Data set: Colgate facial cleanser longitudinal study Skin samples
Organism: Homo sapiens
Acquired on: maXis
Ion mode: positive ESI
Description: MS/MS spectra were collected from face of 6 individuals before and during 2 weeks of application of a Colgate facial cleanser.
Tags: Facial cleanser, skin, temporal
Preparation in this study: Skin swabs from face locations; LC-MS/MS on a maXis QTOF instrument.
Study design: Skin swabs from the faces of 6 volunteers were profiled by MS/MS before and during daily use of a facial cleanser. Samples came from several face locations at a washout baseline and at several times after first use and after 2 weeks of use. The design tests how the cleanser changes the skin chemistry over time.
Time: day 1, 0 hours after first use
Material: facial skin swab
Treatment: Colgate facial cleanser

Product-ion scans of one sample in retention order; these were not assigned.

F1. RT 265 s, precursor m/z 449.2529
449.249 100
447.263 39
447.240 41
431.247 31
429.304 24
365.166 28
349.205 21
348.191 20
249.120 25
193.123 27
183.104 21
174.134 20
123.079 29
111.081 25

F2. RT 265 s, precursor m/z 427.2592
425.314 52
425.239 96
425.207 100
411.215 58
377.270 68
291.146 62
283.071 62
263.090 62
235.131 68
207.150 60
183.099 73
171.104 52
137.053 57
109.069 67

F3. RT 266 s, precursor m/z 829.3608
557.131 15
557.093 10
395.083 50
378.081 18
377.075 100
279.068 8
261.068 8
255.228 26
251.036 8
244.040 9
243.050 79
181.046 9
135.026 9
127.042 10

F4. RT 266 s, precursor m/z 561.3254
559.316 58
528.383 36
463.290 37
453.117 30
402.169 33
292.048 35
177.119 100
157.087 53
133.095 60
133.084 50
121.067 31
107.089 31
105.072 31
89.063 40

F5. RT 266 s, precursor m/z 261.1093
243.167 41
225.143 71
209.145 100
187.035 49
177.093 89

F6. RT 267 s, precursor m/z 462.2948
460.378 68
444.281 69
443.263 59
303.070 59
275.152 64
271.095 68
245.146 68
243.166 100
231.178 60
223.137 93
166.132 59
145.103 76
109.101 60
99.047 80

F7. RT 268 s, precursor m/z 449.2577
449.259 100
447.307 43
447.224 55
433.261 29
431.256 26
349.202 24
249.142 27
183.098 27
173.141 27
165.120 29
161.057 29
156.076 33
109.099 38
93.071 33

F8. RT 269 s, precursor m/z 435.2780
433.248 100
417.255 12
357.186 12
320.217 10
313.193 12
290.164 13
245.143 12
237.219 18
199.015 11
193.093 12
180.138 10
175.145 10
137.095 15
98.099 11

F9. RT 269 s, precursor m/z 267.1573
267.156 100
265.152 14
251.162 8
249.147 25
237.116 29
207.142 10
197.042 15
191.047 19
153.047 16
151.120 23
149.136 26
133.108 17
113.059 18
95.088 19

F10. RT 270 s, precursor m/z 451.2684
449.259 100
435.297 13
433.282 23
431.265 13
349.207 16
307.180 13
265.080 13
261.170 16
249.136 24
219.093 14
193.126 16
177.084 13
167.079 17
143.117 15

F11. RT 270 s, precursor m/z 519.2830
517.344 83
517.305 100
517.256 99
516.298 53
358.185 43
321.187 52
278.182 46
278.099 50
223.137 42
216.070 48
177.027 47
161.066 42
159.107 41
109.106 41

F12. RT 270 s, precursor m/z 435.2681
433.244 100
433.208 90
417.255 38
415.207 31
401.228 33
399.199 27
375.063 27
357.198 27
261.019 28
228.012 35
209.081 37
191.070 37
174.070 29
121.063 37

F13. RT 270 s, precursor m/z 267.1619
249.105 48
232.143 42
225.142 21
222.105 62
189.099 77
161.102 54
140.109 65
135.080 66
135.045 100
133.104 88
127.078 73
99.078 54
87.038 47

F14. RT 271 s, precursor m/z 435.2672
435.267 100
433.248 25
378.223 2
375.200 3
373.219 3
371.127 3
313.103 3
231.115 3
225.109 2
205.115 3
183.099 3
181.086 3
171.027 3
167.035 3

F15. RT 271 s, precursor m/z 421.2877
419.320 88
404.249 77
359.244 78
336.257 83
335.220 83
319.183 100
297.151 92
277.213 82
269.171 77
217.146 93
209.139 95
168.144 92
129.095 80
109.107 83

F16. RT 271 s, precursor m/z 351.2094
349.187 100
335.243 27
331.113 29
289.209 32
287.166 26
255.089 33
241.136 27
228.954 26
197.132 32
191.097 27
183.096 27
181.118 29
167.094 26
101.062 26

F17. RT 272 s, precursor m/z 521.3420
519.325 100
501.292 21
334.156 20
321.219 24
308.160 20
294.213 20
277.115 21
271.059 20
265.167 31
261.033 18
206.147 24
200.139 17
171.168 18
163.099 19

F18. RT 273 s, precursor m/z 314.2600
296.246 33
296.223 30
295.216 34
279.255 22
278.290 38
278.237 100
278.211 39
258.217 22
249.245 21
195.150 27
162.096 22
151.155 24
149.066 51
149.047 24

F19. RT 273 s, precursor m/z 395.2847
395.288 51
393.247 50
393.203 32
377.259 100
363.183 25
360.238 26
359.263 24
348.168 24
295.220 56
209.139 35
207.161 25
207.129 25
175.108 25
165.092 25

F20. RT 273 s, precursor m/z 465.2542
463.298 100
463.246 54
463.139 25
305.166 22
299.213 21
265.127 24
248.089 21
239.172 21
225.162 20
165.092 20
151.026 22
125.083 20
95.047 23
85.013 22

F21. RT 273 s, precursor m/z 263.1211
263.123 100
261.152 6
261.120 10
261.044 8
205.079 8
203.139 10
167.101 8
161.124 2
138.135 6

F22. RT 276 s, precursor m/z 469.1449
469.144 100
467.249 18
466.250 6
450.255 7
333.215 6
241.041 6
233.075 6
227.121 6
209.151 8
125.099 6
117.060 6
114.056 6
107.090 10
99.044 6

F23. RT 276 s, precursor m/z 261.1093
261.106 100
227.165 10
222.190 3
217.074 2
215.177 8
212.969 7
207.128 4
204.086 8
198.179 8
177.161 6
173.128 5
151.142 6

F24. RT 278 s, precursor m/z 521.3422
521.337 100
519.330 84
443.253 16
405.235 15
361.176 18
347.206 17
343.290 17
237.162 15
199.119 24
199.095 15
177.129 17
163.112 25
143.102 16
125.098 19

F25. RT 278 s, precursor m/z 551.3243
551.329 100
549.346 34
549.298 39
533.299 28
454.933 26
439.206 25
335.188 33
325.145 26
250.172 22
212.122 23
165.091 26
162.081 22
156.079 34
93.068 24

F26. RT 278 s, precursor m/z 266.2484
266.251 100
249.192 24
249.143 14
246.226 14
239.075 19
189.130 18
183.096 12
171.090 17
167.058 12
165.090 14
141.091 13
109.068 14
97.096 17
84.081 13

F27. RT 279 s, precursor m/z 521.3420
521.344 100
519.329 81
519.267 13
518.318 10
505.287 11
501.277 12
451.252 10
415.288 10
405.262 12
363.173 15
264.168 12
199.132 9
173.139 12
159.117 11

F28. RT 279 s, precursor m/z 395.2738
395.275 100
393.278 37
379.210 35
378.268 37
377.278 47
375.260 37
341.243 39
336.182 48
301.168 39
295.238 77
277.215 37
249.178 36
207.143 72
125.098 100

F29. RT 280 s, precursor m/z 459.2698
459.269 100
457.269 24
442.250 25
441.256 90
433.186 24
277.126 26
253.104 25
184.085 26
172.086 25
170.101 27
161.096 29
109.102 28
99.046 27
95.084 25

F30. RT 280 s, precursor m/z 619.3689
619.371 100
617.324 81
617.289 37
561.355 39
331.949 40
290.923 38
281.149 43
265.198 40
250.163 35
228.912 45
212.913 36
200.100 37
175.064 44
167.998 35

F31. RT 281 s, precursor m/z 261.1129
261.116 100
229.007 19
227.163 11
226.166 9
225.153 7
203.134 11
187.122 8
126.996 10

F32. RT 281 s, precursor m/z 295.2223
293.176 31
293.137 13
278.224 16
277.223 76
275.198 13
259.206 16
221.126 17
178.170 23
177.167 100
164.118 13
139.112 15
121.105 19
95.084 15
91.053 17

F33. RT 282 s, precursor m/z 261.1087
232.083 86
229.149 95
225.161 91
201.133 70
200.203 59
199.158 19
187.147 56
155.995 49
139.099 100
133.100 37
113.025 64
97.096 25

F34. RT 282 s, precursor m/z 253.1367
253.136 100
248.999 7
237.218 15
235.190 7
212.056 7
195.077 7
193.136 7
163.086 6
141.121 9
125.089 5
121.070 5
95.090 11

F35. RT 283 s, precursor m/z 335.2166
333.200 100
333.174 73
318.228 65
317.238 54
311.180 64
293.202 49
280.269 58
277.163 70
237.126 60
221.108 56
201.151 80
166.103 64
157.103 67
135.116 76

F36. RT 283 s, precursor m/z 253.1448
251.170 87
239.043 47
235.203 81
235.113 77
175.155 26
167.146 60
167.123 38
145.006 61
141.088 28
138.128 71
123.077 100
121.091 49
115.071 72
95.079 69

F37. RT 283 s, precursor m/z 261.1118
261.109 100
227.195 12
227.164 23
225.154 9
207.176 15
206.131 19
195.107 11
163.001 19
105.049 14

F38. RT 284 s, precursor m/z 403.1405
401.177 38
373.090 100
337.077 41
331.198 53
323.201 46
277.045 43
268.188 41
257.113 45
217.130 45
206.110 39
205.020 48
201.162 43
170.125 50
162.067 42

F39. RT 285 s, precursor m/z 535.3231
535.330 100
533.384 19
533.291 51
518.332 13
477.286 16
420.252 21
339.226 12
317.175 12
261.124 12
184.074 45
168.084 12
156.075 13
142.100 13
104.109 17

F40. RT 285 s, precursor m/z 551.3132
549.401 54
549.367 61
549.308 86
509.334 26
453.233 32
335.187 100
309.168 44
290.142 29
260.155 27
251.129 40
227.131 36
183.097 27
123.040 27
104.062 29

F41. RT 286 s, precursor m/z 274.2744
274.277 100
257.213 5
256.268 6
251.993 6
247.173 4
245.203 7
237.171 4
231.101 8
230.264 7
191.089 5
189.181 6
171.120 5
106.087 5
101.058 7

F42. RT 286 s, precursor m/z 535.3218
535.326 100
533.329 28
533.314 34
533.280 31
519.303 17
518.330 15
515.278 11
419.234 23
319.167 14
251.118 13
245.160 11
209.118 12
206.122 15
184.077 35

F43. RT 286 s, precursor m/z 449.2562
449.260 100
447.285 41
447.224 26
431.262 34
430.293 35
373.186 23
295.250 26
259.033 27
241.106 26
227.126 47
139.109 34
125.093 33
111.040 25
91.053 25

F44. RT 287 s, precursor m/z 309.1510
293.204 49
277.114 73
271.128 36
267.099 54
255.101 62
252.082 53
249.120 56
235.064 100
193.063 35
185.091 35
162.064 50
161.058 69
132.057 35
89.028 37

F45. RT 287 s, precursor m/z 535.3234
533.356 100
533.314 63
533.264 63
533.203 57
519.301 28
517.141 28
393.255 28
335.174 47
184.060 29
179.106 34
159.113 31
158.084 27
139.069 29
127.080 53

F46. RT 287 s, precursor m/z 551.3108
549.319 100
535.303 18
534.293 17
509.286 18
415.213 25
403.102 17
401.149 16
335.207 15
333.217 16
301.974 26
293.133 18
291.136 17
209.155 23
99.079 18

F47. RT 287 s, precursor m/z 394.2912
394.295 100
392.237 35
378.274 52
375.253 32
329.179 32
313.107 29
189.120 35
184.072 37
179.080 30
175.111 30
163.107 34
104.067 36
99.042 28
85.065 32

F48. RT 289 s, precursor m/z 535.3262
535.324 98
533.354 23
533.306 100
533.269 29
532.287 29
477.271 27
393.226 42
293.194 20
279.153 19
265.141 19
257.198 22
187.991 19
175.072 28
133.086 22

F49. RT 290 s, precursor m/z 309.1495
309.152 100
277.218 5
277.124 4
267.101 6
255.101 6
235.080 12
229.088 9
216.112 3
185.094 4
179.079 3
169.063 4
163.075 4
162.067 10
107.048 5

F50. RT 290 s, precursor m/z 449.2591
449.263 100
447.293 23
447.235 23
432.263 19
431.266 29
429.311 11
251.169 12
226.150 11
223.109 11
222.172 10
173.110 20
161.063 12
151.068 13
149.100 13

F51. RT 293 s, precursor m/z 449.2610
449.255 100
447.277 57
431.246 30
429.254 50
270.161 31
259.157 32
243.130 52
234.153 32
228.135 30
207.103 44
203.126 35
189.108 35
139.052 61
127.114 36

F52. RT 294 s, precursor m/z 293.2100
277.224 52
275.205 100
273.106 46
199.074 30
185.132 33
177.160 49
160.129 31
149.095 30
137.117 32
134.107 33
127.108 42
93.073 43
86.057 38
79.057 48

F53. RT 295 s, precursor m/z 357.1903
357.191 100
304.102 3
299.185 3
273.242 3
273.077 3
263.083 3
254.251 20
247.201 3
231.091 4
207.104 3
177.100 2
163.078 4
145.078 3
132.087 3

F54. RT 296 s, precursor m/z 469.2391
467.264 80
453.348 30
453.303 54
453.274 54
375.192 30
361.221 35
352.230 29
345.225 29
309.158 32
309.131 32
225.108 38
216.129 33
171.138 100
163.113 28

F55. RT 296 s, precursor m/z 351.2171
351.219 100
349.234 24
349.196 25
349.155 15
335.143 12
310.168 9
289.225 14
245.070 8
215.120 10
206.168 9
201.055 10
185.122 10
171.145 22
130.083 10

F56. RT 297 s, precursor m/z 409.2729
407.236 18
407.208 24
393.299 20
393.262 43
306.231 16
295.150 16
249.056 22
209.109 17
209.057 20
203.120 16
197.127 27
183.098 15
175.151 19
171.138 100

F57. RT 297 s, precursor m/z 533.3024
533.309 100
531.334 42
531.303 45
531.234 17
475.306 15
471.316 17
401.213 15
341.195 17
306.182 14
279.151 29
278.138 22
277.136 34
189.129 14
184.076 44

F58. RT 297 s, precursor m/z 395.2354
395.240 33
393.249 29
379.251 13
377.293 13
376.258 14
375.233 27
357.214 14
334.307 16
221.158 15
172.139 17
171.137 100
165.091 21
157.100 13
141.096 16

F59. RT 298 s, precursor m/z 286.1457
286.150 100
253.155 4
251.232 4
243.241 5
240.239 23
203.070 5
202.066 8
201.058 63
174.069 5
173.137 4
171.044 10
167.103 7
135.048 12
134.098 5

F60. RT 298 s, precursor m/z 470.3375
470.336 35
454.316 5
453.312 21
172.143 12
171.139 100

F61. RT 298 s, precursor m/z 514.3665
498.347 6
497.329 19
172.136 9
171.135 100

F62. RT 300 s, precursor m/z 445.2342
443.299 30
441.120 28
410.269 28
388.239 38
319.146 100
317.241 31
285.196 27
262.150 32
235.159 29
133.096 28
130.123 34
118.090 30
111.077 45
95.090 30

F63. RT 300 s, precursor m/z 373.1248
358.104 20
356.276 10
344.090 15
343.086 100
317.103 11
303.094 9
271.173 10
249.183 10
201.159 11
183.036 18
111.120 12
99.050 10
95.086 12
93.074 17

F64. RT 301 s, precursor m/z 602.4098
586.396 6
585.389 14
177.114 5
172.143 12
171.142 100
133.086 9

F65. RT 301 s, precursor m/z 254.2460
254.243 100
237.220 15
237.182 7
236.154 8
235.168 7
231.090 6
225.234 6
224.244 12
219.169 6
163.077 8
159.123 6
121.065 7
111.094 6
91.056 9

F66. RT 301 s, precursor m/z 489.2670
489.269 100
487.294 10
469.301 5
431.268 7
317.215 5
271.150 4
263.128 5
260.133 5
224.101 5
193.113 4
155.105 5
143.109 5
121.100 5
93.072 5

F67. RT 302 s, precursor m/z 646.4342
646.427 57
629.401 9
172.138 13
171.137 100

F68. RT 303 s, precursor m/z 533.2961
531.325 60
531.281 100
530.301 64
476.269 66
475.273 79
445.249 65
442.291 60
435.251 85
319.171 92
279.143 61
145.024 68
123.073 62
111.082 59
93.071 88

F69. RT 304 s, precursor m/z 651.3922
651.385 100
649.398 13
649.327 15
648.376 12
615.368 12
455.281 8
442.262 12
413.160 8
351.179 11
349.192 8
337.106 21
304.109 8
193.120 8
156.074 8

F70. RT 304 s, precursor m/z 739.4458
739.451 100
737.402 2
736.464 2
735.512 2
632.209 1
597.313 1
595.345 2
449.288 1
303.137 1
249.154 2
227.121 2
197.056 1
172.151 1
171.145 2

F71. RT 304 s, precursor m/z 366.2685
366.269 100
348.997 7
348.268 10
320.268 8
320.235 5
305.241 5
249.162 5
212.137 5
207.138 5
189.125 5
156.080 33
138.067 5
110.070 16
97.105 5

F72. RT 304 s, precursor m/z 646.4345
646.426 54
644.375 40
643.405 37
643.327 50
445.245 28
337.105 28
307.210 27
289.139 32
286.077 28
199.112 29
182.062 31
172.145 33
171.137 100
161.099 40

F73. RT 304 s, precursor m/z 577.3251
575.349 98
575.308 100
575.288 92
519.282 49
501.260 47
463.263 51
393.184 47
334.215 60
315.178 49
308.227 48
305.166 49
217.134 61
165.090 61
89.067 46

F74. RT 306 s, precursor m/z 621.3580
621.351 100
619.378 58
618.359 36
603.339 16
558.032 28
540.010 34
477.978 17
455.986 20
311.942 17
283.978 16
263.100 21
248.918 20
227.084 16
212.914 20

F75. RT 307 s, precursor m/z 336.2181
320.178 77
297.318 84
297.035 85
293.088 79
275.200 85
255.237 100
211.116 99
205.112 81
179.137 70
143.063 69
99.076 68
97.061 85
87.043 73
84.085 78

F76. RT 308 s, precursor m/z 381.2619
381.259 100
379.257 4
379.204 5
361.249 2
345.230 2
344.223 3
343.299 2
270.035 2
226.096 3
218.121 2
177.130 2
155.102 3
106.063 3
93.067 2

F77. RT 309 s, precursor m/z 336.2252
336.225 100
334.208 20
318.180 15
291.188 15
273.178 14
267.095 17
257.101 18
207.103 22
186.065 18
183.106 21
179.105 26
168.083 16
155.112 28
133.085 15

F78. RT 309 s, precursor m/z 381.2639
379.225 82
379.186 48
345.281 57
320.234 50
261.230 46
249.163 59
245.129 46
225.115 71
223.140 100
185.107 62
175.108 50
127.052 48
111.076 84
88.044 44

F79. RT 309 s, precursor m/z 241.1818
223.168 22
214.152 23
213.148 77
195.138 100
183.077 22
177.119 27
164.077 24
159.121 32
151.122 30
149.134 31
149.110 30
133.087 26
121.086 39
95.083 34

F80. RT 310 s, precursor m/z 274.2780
257.286 32
257.249 19
257.165 19
256.257 100
255.097 22
254.248 18
239.244 17
226.273 27
215.175 17
204.887 22
199.159 19
156.143 31
137.127 18
99.082 21

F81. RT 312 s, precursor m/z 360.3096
358.324 80
358.274 84
327.168 50
324.299 95
270.172 52
269.205 54
223.182 51
193.110 51
183.094 100
145.103 65
125.099 64
113.100 66
104.074 65
86.062 57

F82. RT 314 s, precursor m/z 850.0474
850.045 43
809.019 11
808.001 100
675.968 20
438.222 10
437.269 11
437.231 16
437.192 41
433.238 10
432.239 11
416.225 11
415.218 22
319.931 16
248.921 10

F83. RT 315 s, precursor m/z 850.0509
850.057 38
810.036 7
809.986 5
809.019 22
808.011 100
807.883 6
676.016 13
655.997 7
543.993 8
451.961 7
431.975 5
238.957 6
228.899 4
227.927 4

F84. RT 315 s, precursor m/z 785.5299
753.481 20
593.352 13
372.327 27
371.330 59
311.123 12
268.264 100
251.164 13
199.113 15
189.131 15
177.087 14
167.144 13
167.109 26
110.106 13
110.069 15

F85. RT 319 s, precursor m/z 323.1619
321.223 37
321.138 19
276.180 20
215.165 22
189.100 20
178.075 26
177.094 37
176.090 100
165.067 20
162.063 19
141.063 20
136.052 19
121.106 20
107.055 18

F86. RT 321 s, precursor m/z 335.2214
335.217 100
333.278 4
333.189 2
319.176 2
293.176 3
289.176 3
241.216 2
209.122 4
206.166 4
201.170 3
189.090 2
126.022 4
121.063 4
105.074 3

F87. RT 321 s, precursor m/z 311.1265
311.129 100
293.206 49
291.197 31
247.129 31
198.148 27
193.119 39
189.127 29
185.114 27
175.114 31
150.139 33
139.137 36
124.044 30
98.066 28
91.063 29

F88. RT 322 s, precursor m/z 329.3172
269.269 22
268.267 100
235.197 6
155.109 4

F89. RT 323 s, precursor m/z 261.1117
261.114 100
253.133 24
242.198 24
219.213 18
218.154 21
203.025 14
167.065 27
110.061 16
101.058 18
93.068 31

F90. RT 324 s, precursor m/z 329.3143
295.227 6
282.162 5
277.207 4
269.252 13
268.300 9
268.259 100
249.188 4
173.120 6
151.114 5
149.043 7
109.092 5
95.044 7

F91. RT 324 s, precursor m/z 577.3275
575.361 50
575.317 61
561.365 23
559.332 28
337.100 100
267.150 25
267.113 19
262.138 23
261.106 41
225.003 24
195.130 24
183.104 21
145.047 21
143.107 22
